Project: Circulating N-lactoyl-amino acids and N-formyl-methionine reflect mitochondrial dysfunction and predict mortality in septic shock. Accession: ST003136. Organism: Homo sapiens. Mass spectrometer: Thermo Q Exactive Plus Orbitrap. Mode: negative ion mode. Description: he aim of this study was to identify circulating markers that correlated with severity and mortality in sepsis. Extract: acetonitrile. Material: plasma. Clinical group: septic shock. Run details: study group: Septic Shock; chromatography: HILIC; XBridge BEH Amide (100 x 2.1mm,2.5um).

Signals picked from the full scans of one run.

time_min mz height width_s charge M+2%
5.86 717.043 6.4e5 21 - -
5.86 850.024 3.9e5 15 - -
5.86 117.019 3.7e5 7 - -
5.86 121.044 3.0e5 6 - -
5.86 799.046 2.8e5 20 - -
5.86 944.507 2.7e5 16 - -
5.86 686.018 2.5e5 13 - -
5.86 885.964 2.4e5 9 - -
5.86 141.137 1.7e5 16 - -
5.86 140.897 1.6e5 9 - -
5.86 444.985 1.6e5 7 - -
5.86 70.451 1.2e5 11 - -
5.86 91.225 9.4e4 10 - -
5.88 106.986 3.9e5 36 - -
5.88 880.047 3.8e5 20 1 -
5.88 891.025 3.2e5 13 - -
5.88 914.986 2.3e5 16 - -
5.88 809.523 2.2e5 11 - -
5.88 292.011 2.2e5 32 - -
5.88 73.001 9.0e4 16 - -
5.90 305.038 9.8e5 33 - -
5.90 577.059 4.9e5 6 - -
5.90 727.019 2.8e5 9 - -
5.90 825.048 2.2e5 5 - -
5.92 140.997 9.7e5 8 - -
5.92 719.083 8.5e5 7 1 -
5.92 331.050 7.7e5 7 - -
5.92 413.053 7.0e5 7 - -
5.92 495.056 6.0e5 6 - -
5.92 128.035 5.9e5 7 - -
5.92 210.050 4.5e5 7 - -
5.92 801.087 4.4e5 8 - -
5.92 743.044 3.9e5 5 - -
5.92 661.042 2.7e5 6 - -
5.92 636.043 1.9e5 11 - -
5.92 82.114 1.3e5 18 - -
5.94 340.050 5.0e5 10 - -
5.94 347.021 2.7e5 33 - -
5.94 920.547 2.2e5 8 - -
5.94 126.006 1.8e5 34 - -
5.94 564.077 1.7e5 6 - -
5.96 961.047 6.9e5 20 - -
5.96 517.060 6.6e5 8 - -
5.96 318.069 6.4e5 10 - -
5.96 400.071 3.9e5 9 - -
5.96 176.044 3.8e5 7 - -
5.96 113.993 3.2e5 25 - -
5.96 482.074 2.8e5 6 - -
5.96 504.057 1.9e5 6 - -
5.96 207.008 1.6e5 18 - -
5.98 258.047 5.6e5 9 - -
5.98 599.064 5.2e5 9 - -
5.98 268.042 5.2e5 7 - -
5.98 350.045 5.2e5 8 - -
5.98 432.048 4.4e5 8 - -
5.98 81.991 3.6e5 28 - -
5.98 211.030 2.9e5 8 - -
5.98 118.969 2.8e5 18 - -
5.98 188.045 2.1e5 9 - -
5.98 109.986 2.0e5 21 - -
5.98 172.033 1.8e5 8 - -
5.98 453.017 1.5e5 15 - -
6.00 82.003 8.8e5 17 - -
6.00 141.028 8.5e5 22 - -
6.00 377.055 4.9e5 8 - -
6.00 223.035 3.1e5 11 - -
6.00 514.050 3.0e5 7 - -
6.00 108.007 2.5e5 24 - -
6.00 292.003 1.5e5 11 - -
6.00 293.034 1.4e5 5 - -
6.01 114.020 2.2e5 11 - -
6.01 72.009 1.6e5 32 - -
6.01 126.905 1.5e5 13 - -
6.01 122.025 1.2e5 13 - -
6.03 141.029 5.7e5 18 - -
6.03 295.052 5.1e5 8 - -
6.03 459.059 3.8e5 8 - -
6.03 113.036 2.5e5 9 - -
6.03 215.010 1.6e5 15 - -
6.03 99.020 9.2e4 7 - -
6.05 275.039 1.0e6 6 - -
6.05 237.049 6.0e5 5 - -
6.05 141.002 4.7e5 36 - -
6.05 357.042 2.9e5 6 - -
6.05 319.052 2.4e5 6 - -
6.05 648.473 1.7e5 9 - -
6.05 560.978 1.5e5 18 - -
6.07 126.017 1.3e5 10 - -
6.11 250.081 1.0e6 7 - -
6.11 256.092 9.2e5 6 - -
6.11 168.078 8.7e5 7 - -
6.11 332.034 6.3e5 6 - -
6.11 131.083 6.3e5 6 - -
6.11 338.095 5.6e5 5 - -
6.11 228.049 5.0e5 7 - -
6.11 414.037 3.9e5 6 - -
6.11 598.955 3.1e5 20 - -
6.11 332.084 2.4e5 6 - -
6.11 143.035 1.9e5 6 - -
6.11 496.040 1.9e5 6 - -
6.11 420.098 1.8e5 6 - -
6.11 763.463 1.5e5 13 - -
6.11 124.998 1.4e5 17 - -
6.11 90.019 1.1e5 20 - -
6.13 455.129 4.2e5 5 - -
6.13 414.087 2.7e5 6 - -
6.13 774.941 2.7e5 13 - -
6.13 329.988 2.0e5 14 - -
6.13 502.101 1.6e5 7 - -
6.13 84.991 1.0e5 9 - -
6.15 680.958 6.9e5 17 - -
6.15 721.958 4.2e5 17 - -
6.15 647.972 3.6e5 6 - -
6.15 587.476 2.7e5 8 - -
6.15 177.129 2.6e5 41 - -
6.15 401.130 2.2e5 8 - -
6.15 97.028 2.2e5 6 - -
6.15 681.459 1.7e5 7 - -
6.15 636.493 1.4e5 10 - -
6.17 127.997 8.8e5 36 - -
6.17 803.962 5.1e5 10 - -
6.17 305.197 4.2e5 8 - -
6.17 223.129 4.1e5 15 - -
6.17 100.010 3.9e5 22 - -
6.17 884.956 2.7e5 16 - -
6.17 429.024 2.4e5 10 - -
6.17 868.925 1.7e5 15 - -
6.17 770.977 1.6e5 8 - -
6.17 123.956 1.2e5 7 - -
6.19 614.986 1.0e6 22 - -
6.19 182.013 8.7e5 29 - -
6.19 411.991 6.7e5 21 - -
6.19 717.043 6.5e5 8 - -
6.19 305.203 5.4e5 8 - -
6.19 533.992 4.8e5 9 - -
6.19 616.497 4.7e5 13 - -
6.19 897.946 3.8e5 8 - -
6.19 553.988 3.4e5 10 - -
6.19 387.277 3.4e5 6 - -
6.19 850.023 3.1e5 7 - -
6.19 856.944 2.6e5 9 - -
6.19 838.042 2.6e5 30 - -
6.19 741.956 2.4e5 13 - -
6.19 553.014 2.4e5 33 - -
6.19 354.016 2.3e5 10 - -
6.19 129.056 1.4e5 15 - -
6.19 691.194 1.2e5 7 - -
6.21 141.036 1.0e6 26 - -
6.21 82.003 8.9e5 6 - -
6.21 387.285 2.0e5 8 - -
6.21 782.957 1.8e5 13 - -
6.21 272.013 1.4e5 17 - -
6.23 791.982 8.1e5 10 2 -
6.23 635.991 4.9e5 9 - -
6.23 739.502 4.0e5 9 - -
6.23 710.480 4.0e5 14 - -
6.23 873.984 3.9e5 8 - -
6.23 944.005 3.7e5 6 - -
6.23 920.045 3.1e5 7 - -
6.23 821.504 2.8e5 7 - -
6.23 768.021 2.7e5 7 - -
6.23 686.017 2.7e5 8 - -
6.23 554.041 2.2e5 11 - -
6.23 720.950 1.4e5 10 - -
6.23 328.000 1.4e5 21 - -
6.23 71.158 8.0e4 16 - -
6.24 844.964 1.0e6 11 1 -
6.24 926.967 9.8e5 11 1 -
6.24 696.989 9.3e5 15 - -
6.24 452.014 9.3e5 32 - -
6.24 985.008 9.0e5 8 - -
6.24 961.046 8.3e5 7 - -
6.24 762.961 8.3e5 17 1 -
6.24 70.340 8.0e5 6 - -
6.24 832.984 7.8e5 6 2 -
6.24 779.999 7.7e5 9 2 -
6.24 586.974 7.7e5 16 - -
6.24 778.992 6.3e5 10 - -
6.24 885.964 6.1e5 6 - -
6.24 606.971 6.0e5 9 - -
6.24 534.017 5.4e5 10 - -
6.24 862.002 4.6e5 8 - -
6.24 575.495 4.4e5 8 - -
6.24 698.500 4.1e5 10 - -
6.24 860.995 4.0e5 10 - -
6.24 79.451 3.9e5 9 - -
6.24 727.019 3.8e5 7 - -
6.24 751.481 3.7e5 9 - -
6.24 688.973 3.7e5 11 - -
6.24 669.479 3.7e5 16 2 -
6.24 76.257 3.6e5 34 - -
6.24 97.027 3.5e5 9 - -
6.24 938.947 3.3e5 7 - -
6.24 155.033 3.3e5 37 - -
6.24 592.028 3.0e5 9 - -
6.24 659.002 2.8e5 15 - -
6.24 616.020 2.8e5 13 - -
6.24 73.002 2.6e5 9 - -
6.24 183.014 2.6e5 20 - -
6.24 96.759 2.4e5 32 - -
6.24 897.508 2.4e5 11 - -
6.24 845.465 2.4e5 10 2 -
6.24 950.927 2.2e5 14 - -
6.24 804.464 1.9e5 17 - -
6.24 722.461 1.9e5 5 - -
6.24 412.991 1.8e5 6 - -
6.24 698.025 1.8e5 8 - -
6.24 673.028 1.7e5 26 - -
6.24 468.693 1.6e5 8 - -
6.24 88.563 1.6e5 7 - -
6.24 802.953 1.5e5 22 - -
6.24 117.259 1.5e5 18 - -
6.26 532.983 7.3e5 18 - -
6.26 545.973 4.1e5 11 - -
6.26 729.975 2.9e5 10 - -
6.26 639.956 2.5e5 18 - -
6.26 166.994 2.2e5 21 - -
6.26 360.989 1.8e5 8 - -
6.26 495.174 1.6e5 5 - -
6.26 642.981 1.3e5 11 - -
6.28 142.996 8.1e5 35 - -
6.28 413.170 6.5e5 5 - -
6.28 140.993 5.7e5 3 - -
6.28 450.980 4.9e5 21 - -
6.28 141.043 3.7e5 9 - -
6.28 401.130 2.8e5 3 - -
6.30 119.017 1.0e6 5 - -
6.30 155.002 9.9e5 26 - -
6.30 663.047 9.6e5 3 1 -
6.30 125.025 5.4e5 3 - -
6.30 85.005 5.3e5 39 - -
6.30 113.024 5.2e5 6 - -
6.30 117.018 4.0e5 8 - -
6.30 368.977 3.9e5 24 - -
6.30 286.974 3.5e5 16 - -
6.30 341.109 3.1e5 17 - -
6.30 769.012 3.0e5 3 - -
6.30 143.035 2.7e5 6 - -
6.30 177.040 2.1e5 9 - -
6.30 181.072 2.0e5 3 - -
6.30 97.030 1.3e5 6 - -
6.30 126.017 1.0e5 23 - -
6.32 131.046 7.1e5 7 - -
6.32 515.098 6.4e5 5 1 -
6.32 165.040 6.4e5 14 - -
6.32 104.036 4.5e5 5 - -
6.32 118.051 4.4e5 5 - -
6.32 621.036 3.8e5 5 - -
6.32 166.984 3.6e5 8 - -
6.32 72.993 3.4e5 10 - -
6.32 262.105 3.2e5 5 - -
6.32 395.056 2.6e5 5 - -
6.32 174.088 2.5e5 5 - -
6.32 539.033 2.4e5 5 - -
6.32 687.008 2.4e5 5 - -
6.32 261.059 2.4e5 6 - -
6.32 457.031 2.4e5 5 - -
6.32 88.041 1.8e5 21 - -
6.32 164.978 1.8e5 14 - -
6.32 733.051 1.8e5 5 - -
6.32 127.051 1.6e5 6 - -
6.32 76.970 1.6e5 5 - -
6.32 216.036 1.5e5 5 - -
6.32 605.006 1.5e5 5 - -
6.32 283.264 1.3e5 22 - -
6.32 515.015 1.3e5 5 - -
6.32 253.032 1.2e5 5 - -
6.32 74.025 1.1e5 23 - -
6.32 775.061 9.2e4 5 - -
6.32 327.068 8.2e4 7 - -
6.34 671.077 7.2e5 5 1 40
6.34 693.059 6.9e5 5 1 -
6.34 351.009 3.6e5 6 - -
6.34 115.004 2.9e5 7 - -
6.34 342.000 2.1e5 5 - -
6.34 431.023 2.0e5 6 - -
6.34 128.035 1.9e5 16 - -
6.34 173.057 1.8e5 5 - -
6.34 261.073 1.7e5 6 - -
6.34 160.061 1.5e5 7 - -
6.34 78.265 1.5e5 6 - -
6.34 166.015 1.4e5 5 - -
6.34 212.065 1.4e5 5 - -
6.34 433.011 1.2e5 5 - -
6.34 247.094 1.2e5 5 - -
6.34 391.002 1.0e5 7 - -
6.34 228.024 1.0e5 4 - -
6.34 110.009 7.6e4 6 - -
6.34 130.051 6.2e4 10 - -
6.34 562.995 5.1e4 6 - -
6.36 147.030 4.6e5 7 - -
6.36 132.030 3.9e5 23 - -
6.36 201.025 2.5e5 8 - -
6.36 221.067 2.5e5 56 - -
6.36 96.009 2.0e5 53 - -
6.36 195.044 1.6e5 8 - -
6.36 149.009 1.1e5 6 - -
6.36 203.068 8.8e4 10 - -
6.36 105.019 7.0e4 13 - -
6.36 391.123 6.3e4 11 - -
6.36 191.056 4.7e4 18 - -
6.36 152.046 3.9e4 18 - -
6.38 80.012 1.2e5 18 - -
6.38 165.019 1.0e5 10 - -
6.38 496.179 9.0e4 11 - -
6.38 162.960 6.2e4 9 - -
6.38 124.040 6.2e4 21 - -
6.38 157.994 5.8e4 21 - -
6.38 100.988 4.7e4 4 - -
6.40 155.046 3.1e5 14 1 11
6.40 396.115 2.2e5 5 - -
6.40 114.933 1.9e5 6 - -
6.40 126.905 1.5e5 21 - -
6.40 134.919 1.1e5 5 - -
6.40 216.922 9.3e4 5 - -
6.40 116.072 8.3e4 22 - -
6.40 227.087 8.2e4 21 - -
6.40 126.031 6.0e4 18 - -
6.40 237.077 5.2e4 12 - -
6.40 99.003 3.7e4 7 - -
6.42 100.986 6.6e5 17 - -
6.42 255.048 2.3e5 9 - -
6.42 141.074 1.2e5 6 - -
6.42 614.986 4.8e4 6 - -
6.42 110.036 4.6e4 17 - -
6.42 188.940 4.3e4 9 - -
6.42 136.040 4.3e4 18 - -
6.42 128.045 4.1e4 16 - -
6.44 233.078 8.3e5 9 1 -
6.44 215.067 5.9e5 9 1 -
6.44 204.971 3.9e5 16 - -
6.44 255.060 2.6e5 7 - -
6.44 270.943 1.4e5 13 - -
6.44 352.946 1.4e5 12 - -
6.44 277.042 9.8e4 7 - -
6.44 474.941 6.5e4 7 - -
6.44 167.021 6.5e4 18 - -
6.44 221.053 6.3e4 10 - -
6.44 528.212 6.2e4 5 2 -
6.44 310.935 5.8e4 9 - -
6.44 344.958 5.3e4 16 - -
6.44 359.045 5.2e4 6 - -
6.44 94.030 4.8e4 18 - -
6.44 184.073 3.8e4 7 - -
6.44 458.910 3.6e4 7 - -
6.46 353.149 5.9e5 12 - -
6.46 185.076 4.8e5 11 - -
6.46 416.145 3.3e5 10 - -
6.46 229.094 2.0e5 11 - -
6.46 182.032 1.9e5 19 - -
6.46 285.990 1.9e5 10 - -
6.46 508.218 1.7e5 10 - -
6.46 389.126 1.6e5 11 - -
6.46 262.955 1.0e5 13 - -
6.46 171.041 1.0e5 9 - -
6.46 352.146 9.0e4 12 - -
6.46 435.152 8.9e4 9 - -
6.46 516.952 8.8e4 7 - -
6.46 149.055 7.4e4 17 - -
6.46 335.139 6.7e4 10 - -
6.46 392.938 6.0e4 9 - -
6.46 302.948 5.9e4 6 - -
6.46 114.980 5.8e4 17 - -
6.46 426.961 4.9e4 9 - -
6.46 598.955 4.8e4 5 - -
6.46 415.142 4.3e4 9 - -
6.46 384.951 4.2e4 9 - -
6.46 153.031 4.1e4 17 - -
6.46 146.966 4.1e4 9 - -
6.46 540.913 3.8e4 7 - -
6.46 180.952 3.7e4 7 - -
6.46 499.218 3.5e4 7 - -
6.46 166.062 3.5e4 15 - -
6.48 172.958 4.7e5 9 - -
6.48 404.105 1.3e5 11 - -
6.48 173.957 5.0e4 6 - -
6.48 101.981 4.3e4 6 - -
6.48 89.043 4.1e4 15 - -
6.48 311.097 3.8e4 7 - -
6.48 232.979 3.5e4 6 - -
6.50 344.006 3.0e5 6 - -
6.50 93.010 1.2e5 22 - -
6.50 365.988 5.4e4 5 - -
6.52 274.105 4.1e5 6 1 -
6.52 306.910 8.7e4 7 - -
6.52 318.020 7.9e4 10 - -
6.52 346.903 3.5e4 7 - -
6.54 178.963 5.9e5 6 - -
6.54 97.960 4.4e5 6 - -
6.54 114.933 4.2e5 4 - -
6.54 79.957 2.6e5 6 - -
6.54 632.204 1.8e5 6 1 -
6.54 411.020 1.4e5 6 - -
6.54 120.938 1.2e5 7 - -
6.54 364.951 9.9e4 7 - -
6.54 136.953 8.6e4 6 - -
6.54 522.754 8.0e4 5 - -
6.54 240.887 7.0e4 5 - -
6.54 358.851 5.5e4 6 - -
6.54 119.976 4.3e4 9 - -
